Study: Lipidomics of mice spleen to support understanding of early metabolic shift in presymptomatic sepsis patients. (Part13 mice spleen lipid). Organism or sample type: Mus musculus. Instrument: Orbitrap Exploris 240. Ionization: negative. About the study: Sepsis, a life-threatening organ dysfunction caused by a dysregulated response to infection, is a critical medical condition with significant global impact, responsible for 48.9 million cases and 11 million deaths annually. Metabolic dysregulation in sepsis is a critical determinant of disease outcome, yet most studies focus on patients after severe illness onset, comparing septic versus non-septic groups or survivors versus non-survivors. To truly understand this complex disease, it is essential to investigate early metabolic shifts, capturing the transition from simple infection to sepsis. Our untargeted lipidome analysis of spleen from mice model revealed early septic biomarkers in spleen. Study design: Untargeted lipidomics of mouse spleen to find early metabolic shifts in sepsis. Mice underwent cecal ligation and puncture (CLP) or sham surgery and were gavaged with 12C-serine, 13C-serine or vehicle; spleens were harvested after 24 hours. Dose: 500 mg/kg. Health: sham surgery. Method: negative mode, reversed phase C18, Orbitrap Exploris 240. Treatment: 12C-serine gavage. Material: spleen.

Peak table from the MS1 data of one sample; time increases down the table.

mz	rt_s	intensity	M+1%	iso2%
1129.263	854	1.5e5	-	-
944.663	854	1.4e5	-	-
1337.270	855	1.9e5	-	-
221.025	856	2.9e5	-	-
229.874	856	1.1e5	-	-
205.988	856	1.1e5	-	-
593.122	856	1.1e5	-	-
1308.185	856	7.8e5	127	79
685.543	856	6.3e5	42	-
242.943	856	5.6e5	-	-
1221.132	856	5.4e5	61	-
766.400	856	4.6e5	50	65
756.372	856	4.3e5	37	99
757.504	856	3.5e5	37	-
1179.175	856	2.6e5	38	-
753.530	856	2.1e5	-	-
684.546	856	1.9e5	-	-
226.966	856	1.8e5	-	-
210.950	856	1.6e5	-	-
760.367	856	1.5e5	-	-
215.868	856	1.5e5	-	-
299.002	856	1.5e5	-	-
1444.248	856	1.3e5	109	93
1254.211	856	1.1e5	-	-
239.903	856	1.1e5	-	-
967.194	857	5.3e5	-	-
966.195	857	5.1e5	-	-
1354.192	857	5.1e5	102	82
893.156	857	2.8e5	83	62
239.949	857	1.6e5	-	-
776.429	857	1.6e5	60	-
256.955	857	1.5e5	-	-
877.143	857	1.4e5	49	-
1428.113	857	1.3e5	130	-
1326.199	857	1.1e5	122	-
1287.186	857	1.1e5	-	-
1143.206	858	1.8e5	101	95
1416.151	858	1.5e5	91	-
938.684	858	1.9e5	58	26
1257.287	859	7.6e5	121	109
1266.175	859	7.3e5	110	-
1276.213	859	6.4e5	99	-
1258.151	859	4.1e5	75	76
1256.151	859	1.9e5	110	-
1287.238	859	1.5e5	114	-
207.837	861	1.7e5	-	-
341.049	861	1.1e5	-	-
1347.158	862	2.0e5	-	-
1353.191	862	3.7e5	-	-
261.892	862	2.3e5	-	-
205.840	862	2.0e5	-	-
221.842	862	1.6e5	-	-
1305.226	862	1.4e5	-	-
1374.171	862	1.2e5	-	-
229.921	862	1.2e5	-	-
303.939	862	1.2e5	-	-
494.106	862	1.1e5	-	-
781.507	863	8.9e5	58	43
791.536	863	5.6e5	53	16
718.617	863	2.1e5	48	-
762.581	863	2.1e5	69	24
786.628	863	1.3e5	60	-
914.687	863	1.3e5	80	-
859.524	863	1.3e5	74	-
728.538	863	1.1e5	-	-
806.596	864	4.2e5	66	25
1421.175	864	3.3e5	132	-
1330.212	864	2.9e5	83	75
1460.205	864	2.2e5	-	-
646.612	864	1.9e5	37	-
1344.162	864	1.9e5	130	109
809.454	864	1.9e5	-	-
493.242	864	1.7e5	26	-
1348.155	864	1.6e5	59	-
807.457	864	1.5e5	-	-
1266.231	864	1.4e5	81	74
1414.157	864	1.4e5	-	-
1370.159	864	2.4e5	95	-
502.138	864	1.8e5	-	-
263.889	864	1.5e5	-	-
504.134	864	1.1e5	-	-
734.590	865	6.2e5	45	15
1307.185	865	5.5e5	-	-
873.676	865	5.1e5	58	-
992.662	865	3.2e5	60	-
1398.236	865	2.7e5	-	-
679.581	865	1.7e5	-	-
745.464	865	1.3e5	-	-
914.641	865	1.3e5	-	-
1060.650	865	1.2e5	-	-
955.604	865	1.2e5	67	-
1301.243	866	2.1e5	110	-
1343.161	866	1.7e5	-	-
1223.227	866	1.4e5	108	-
861.706	866	1.2e5	-	-
1098.202	867	5.2e5	99	59
1187.252	867	4.7e5	108	-
1097.200	867	4.2e5	-	-
514.893	867	2.1e5	-	-
1491.232	867	1.9e5	-	-
1217.135	867	9.1e5	-	-
297.047	867	8.7e5	18	14
240.058	867	6.0e5	-	-
387.097	867	5.4e5	36	16
1421.345	867	4.6e5	110	-
241.056	867	4.6e5	-	-
1495.269	867	3.8e5	91	71
965.194	867	3.6e5	95	96
1099.273	867	3.5e5	104	94
310.931	867	3.4e5	-	-
1458.204	867	2.8e5	102	-
1340.264	867	2.6e5	62	44
1494.262	867	2.5e5	-	-
446.905	867	2.3e5	-	-
1408.325	867	2.1e5	-	-
1253.217	867	2.0e5	-	-
1457.203	867	1.9e5	-	-
1223.132	867	1.7e5	-	-
1239.144	867	1.7e5	-	-
1163.164	867	1.6e5	-	-
1443.237	867	1.5e5	93	-
1173.290	867	1.4e5	-	-
803.196	867	1.3e5	-	-
877.144	867	1.2e5	39	-
1295.224	868	6.5e5	-	-
203.087	868	5.1e5	-	-
1233.257	868	3.9e5	97	95
1409.327	868	3.0e5	97	74
1174.292	868	2.3e5	93	53
203.074	868	2.0e5	-	-
1298.221	868	1.9e5	50	-
582.880	868	1.7e5	-	-
1451.261	868	1.4e5	-	-
1498.252	868	1.3e5	-	-
1440.197	868	1.3e5	-	-
1484.236	869	7.8e5	116	-
1474.206	869	7.5e5	129	-
259.934	869	1.1e5	-	-
341.049	871	1.3e5	-	-
261.892	872	1.8e5	-	-
205.840	872	1.7e5	-	-
1361.208	873	4.0e5	123	-
207.837	873	2.1e5	-	-
221.842	873	1.4e5	-	-
1382.110	873	1.4e5	-	-
299.002	873	1.2e5	-	-
1283.194	873	2.5e5	103	-
1383.110	873	1.9e5	109	104
215.868	873	1.4e5	-	-
502.138	873	1.4e5	-	-
1367.183	873	1.4e5	-	-
229.921	873	1.1e5	-	-
1312.203	874	3.2e5	74	39
219.845	874	2.3e5	-	-
711.625	874	2.3e5	51	-
263.889	874	1.3e5	-	-
1285.194	875	4.0e5	83	61
684.607	875	3.4e5	55	38
762.622	875	1.4e5	38	-
1233.257	875	4.9e5	106	-
1161.165	875	4.1e5	54	-
1340.194	876	7.1e5	108	-
1331.305	876	4.6e5	122	-
1332.171	876	4.4e5	90	91
1350.232	876	3.8e5	109	-
1330.173	876	2.3e5	129	-
1027.161	876	1.6e5	-	-
668.619	876	1.2e5	50	-
1099.200	877	2.9e5	-	-
1301.244	877	2.4e5	116	-
748.402	877	2.2e5	31	-
1225.226	877	2.1e5	84	66
1025.162	877	1.4e5	-	-
1223.227	877	1.4e5	115	-
1324.142	878	1.2e5	-	-
697.610	880	1.8e5	55	-
870.703	880	1.5e5	39	-
1293.225	881	4.7e5	109	-
670.591	881	2.7e5	52	36
1482.343	881	1.7e5	113	104
368.889	881	1.3e5	-	-
650.867	881	1.1e5	-	-
224.027	881	7.8e5	11	-
297.047	881	6.2e5	23	15
225.025	881	6.0e5	-	-
1397.237	881	5.3e5	124	-
240.059	881	3.5e5	-	-
1174.290	881	3.2e5	97	76
1173.290	881	2.8e5	-	-
241.056	881	2.4e5	-	-
1495.360	881	2.2e5	83	89
387.097	881	1.8e5	28	-
203.082	881	1.2e5	-	-
1249.307	881	1.2e5	40	-
572.852	881	1.2e5	-	-
952.235	881	1.1e5	82	-
1219.134	882	6.8e5	72	-
1217.134	882	5.7e5	-	-
1311.187	882	2.3e5	-	-
1222.132	882	1.8e5	-	-
